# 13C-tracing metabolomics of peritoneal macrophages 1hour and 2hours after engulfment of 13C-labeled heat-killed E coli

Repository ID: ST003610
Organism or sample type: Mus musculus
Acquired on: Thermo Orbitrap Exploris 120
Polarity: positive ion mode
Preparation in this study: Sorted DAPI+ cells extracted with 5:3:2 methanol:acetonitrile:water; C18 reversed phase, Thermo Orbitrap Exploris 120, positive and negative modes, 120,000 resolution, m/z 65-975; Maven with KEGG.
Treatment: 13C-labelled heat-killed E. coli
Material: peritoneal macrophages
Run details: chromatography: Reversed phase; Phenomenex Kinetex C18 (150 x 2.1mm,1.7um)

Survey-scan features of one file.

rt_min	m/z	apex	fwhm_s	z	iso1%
4.28	89.507	1.8e7	2	1	0
4.28	113.964	5.6e6	1	-	-
4.29	99.513	2.5e6	1	-	-
4.29	159.969	1.3e6	3	-	-
4.30	89.507	1.6e7	2	-	-
4.30	110.020	1.4e7	1	-	-
4.30	182.985	4.3e6	8	-	-
4.30	111.020	4.0e6	2	-	-
4.31	89.507	1.5e7	1	-	-
4.31	111.020	3.6e6	1	-	-
4.31	98.512	2.3e7	1	-	-
4.31	99.513	2.1e6	1	-	-
4.32	98.512	2.1e7	1	-	-
4.32	89.507	1.4e7	2	-	-
4.34	110.020	9.9e6	1	-	-
4.35	110.020	1.1e7	5	-	-
4.35	102.034	1.3e6	4	-	-
4.36	89.507	1.3e7	2	-	-
4.36	99.512	2.5e6	4	-	-
4.37	113.964	3.6e6	2	-	-
4.37	90.526	2.2e6	2	-	-
4.37	113.964	3.7e6	3	-	-
4.39	98.512	1.7e7	1	-	-
4.39	89.507	1.1e7	4	-	-
4.40	89.507	1.0e7	1	-	-
4.40	90.526	2.4e6	1	-	-
4.41	111.020	2.6e6	1	-	-
4.42	111.020	2.5e6	2	-	-
4.42	90.526	2.2e6	3	-	-
4.43	113.964	2.7e6	1	-	-
4.44	98.512	1.5e7	6	-	-
4.44	182.985	2.5e6	4	-	-
4.44	99.512	2.3e6	5	-	-
4.46	89.507	9.3e6	5	1	0
4.47	111.020	2.2e6	9	-	-
4.47	90.526	2.2e6	1	-	-
4.51	89.507	7.5e6	1	-	-
4.52	110.020	4.0e6	2	-	-
4.54	99.512	2.1e6	2	-	-
4.54	113.964	2.0e6	4	-	-
4.54	90.526	2.1e6	4	-	-
4.55	89.507	7.3e6	2	-	-
4.56	98.512	1.1e7	2	-	-
4.56	110.020	3.6e6	1	-	-
4.57	90.526	2.1e6	3	-	-
4.58	98.512	1.0e7	1	-	-
4.58	110.020	3.3e6	1	-	-
4.58	89.507	6.5e6	2	-	-
4.59	99.512	2.0e6	4	-	-
4.60	84.081	1.2e6	18	-	-
4.61	90.526	2.0e6	1	-	-
4.61	99.512	1.9e6	2	-	-
4.62	110.020	3.0e6	3	-	-
4.65	99.512	1.8e6	3	-	-
4.66	110.020	2.7e6	3	-	-
4.68	99.512	2.0e6	4	-	-
4.69	89.507	5.5e6	6	-	-
4.69	110.020	2.4e6	1	-	-
4.70	110.020	2.3e6	1	-	-
4.71	98.512	8.7e6	2	-	-
4.72	98.512	8.2e6	1	-	-
4.72	110.020	2.2e6	6	-	-
4.74	158.961	2.9e6	8	-	-
4.74	84.081	1.4e6	4	-	-
4.74	99.512	2.1e6	2	-	-
4.74	113.964	1.4e6	4	-	-
4.75	98.512	8.1e6	2	-	-
4.75	89.507	4.7e6	1	-	-
4.75	90.526	2.0e6	5	-	-
4.77	99.512	1.6e6	1	-	-
4.78	99.512	1.7e6	4	-	-
4.78	89.507	4.9e6	3	-	-
4.78	113.964	1.2e6	6	-	-
4.79	98.512	7.7e6	2	-	-
4.80	98.512	7.2e6	1	-	-
4.80	89.507	4.4e6	1	-	-
4.80	84.081	1.2e6	3	-	-
4.81	110.020	1.9e6	2	-	-
4.83	90.526	1.9e6	3	-	-
4.83	98.512	7.3e6	2	-	-
4.83	89.507	4.4e6	2	-	-
4.83	99.512	1.6e6	1	-	-
4.84	110.020	1.7e6	1	-	-
4.87	99.512	1.6e6	1	-	-
4.87	89.507	4.2e6	1	-	-
4.89	89.507	3.9e6	1	-	-
4.91	89.507	4.1e6	2	-	-
4.94	90.526	1.8e6	3	-	-
4.94	99.513	1.5e6	1	-	-
4.95	89.507	3.9e6	1	-	-
4.95	110.020	1.6e6	2	-	-
4.98	110.020	1.5e6	1	-	-
4.98	89.507	3.8e6	1	-	-
4.98	99.512	1.5e6	2	-	-
4.98	84.081	1.3e6	1	-	-
